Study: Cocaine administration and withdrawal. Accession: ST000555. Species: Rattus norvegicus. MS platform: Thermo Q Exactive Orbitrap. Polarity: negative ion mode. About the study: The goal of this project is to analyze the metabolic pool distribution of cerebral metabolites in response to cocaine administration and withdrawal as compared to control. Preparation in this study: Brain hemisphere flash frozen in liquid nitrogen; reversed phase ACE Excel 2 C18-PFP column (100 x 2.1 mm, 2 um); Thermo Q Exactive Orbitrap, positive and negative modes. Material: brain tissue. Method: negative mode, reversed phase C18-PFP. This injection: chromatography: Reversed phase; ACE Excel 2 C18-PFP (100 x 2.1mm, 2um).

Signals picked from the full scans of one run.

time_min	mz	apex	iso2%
0.86	620.0	1.3e4	-
0.87	196.1	6.1e4	-
0.87	197.0	6.0e4	-
0.87	292.2	1.2e4	25
0.88	325.2	7.8e3	-
0.88	327.2	6.5e3	-
0.89	236.1	2.1e4	-
0.89	194.0	1.5e4	-
0.89	321.2	8.9e3	-
0.89	245.1	6.2e3	-
0.89	206.1	8.6e3	-
0.89	401.9	7.0e3	29
0.90	215.1	9.4e3	-
0.90	276.0	8.9e3	-
0.90	238.1	6.0e3	-
0.91	246.2	1.1e4	-
0.92	142.1	6.0e3	-
0.93	172.1	3.1e4	-
0.93	359.1	1.9e4	10
0.93	235.1	1.9e4	-
0.93	262.1	1.5e4	-
0.93	217.2	1.3e4	-
0.93	387.0	1.0e4	-
0.93	455.9	9.1e3	-
0.93	838.3	8.9e3	-
0.94	233.0	3.7e4	-
0.94	385.0	1.4e4	-
0.94	710.9	1.2e4	-
0.94	414.0	9.5e3	-
0.95	765.1	9.3e3	16
0.95	605.0	8.4e3	-
0.95	296.1	6.2e3	-
0.96	318.1	1.6e4	14
0.96	763.2	1.5e4	-
0.96	797.9	1.2e4	14
0.96	278.2	9.2e3	-
0.96	839.2	6.6e3	-
0.97	321.1	6.0e3	-
0.97	461.1	5.9e3	-
0.97	199.2	8.9e3	-
0.97	309.3	6.7e3	-
0.98	190.1	6.1e4	-
0.98	279.3	2.2e4	-
0.98	281.3	1.1e4	-
0.98	606.1	8.7e3	14
0.98	380.9	6.3e3	-
0.99	196.0	6.0e4	4
0.99	862.1	6.9e3	24
0.99	222.1	6.3e3	-
1.00	265.1	1.2e4	-
1.00	346.1	8.7e3	-
1.01	160.0	5.3e4	-
1.01	734.4	6.7e3	18
1.01	201.1	3.9e4	-
1.01	867.1	3.0e4	12
1.01	949.2	1.5e4	11
1.01	205.1	1.1e4	-
1.01	187.1	9.5e3	-
1.01	826.1	8.6e3	-
1.01	871.1	7.2e3	-
1.03	226.1	5.5e4	-
1.03	971.2	2.5e4	15
1.03	589.1	1.9e4	-
1.03	245.1	1.8e4	-
1.03	531.9	1.3e4	-
1.03	892.2	6.1e3	15
1.04	193.1	3.0e4	-
1.04	236.1	1.5e4	-
1.04	611.0	1.3e4	-
1.04	408.0	1.1e4	-
1.04	487.0	3.5e4	-
1.04	549.0	1.7e4	-
1.04	336.1	7.4e3	-
1.05	363.0	6.1e4	6
1.05	366.1	5.7e4	6
1.05	372.2	2.3e4	10
1.05	547.9	1.9e4	-
1.05	425.0	8.8e3	16
1.07	192.0	6.0e4	-
1.07	147.0	7.6e3	-
1.07	102.1	6.9e3	-
1.07	342.2	1.2e4	15
1.07	310.2	1.2e4	9
1.07	817.0	1.1e4	-
1.07	259.1	7.6e3	-
1.07	249.1	7.2e3	-
1.07	445.1	6.0e3	-
1.08	302.9	4.8e4	-
1.08	300.0	3.2e4	-
1.08	196.0	2.7e4	-
1.08	631.1	2.3e4	29
1.08	299.1	2.3e4	-
1.08	154.1	1.7e4	-
1.08	197.1	9.2e3	-
1.09	628.1	2.0e4	23
1.09	625.0	1.2e4	-
1.09	345.2	6.4e3	-
1.10	925.2	1.8e4	-
1.10	230.2	1.3e4	-
1.10	262.1	9.5e3	-
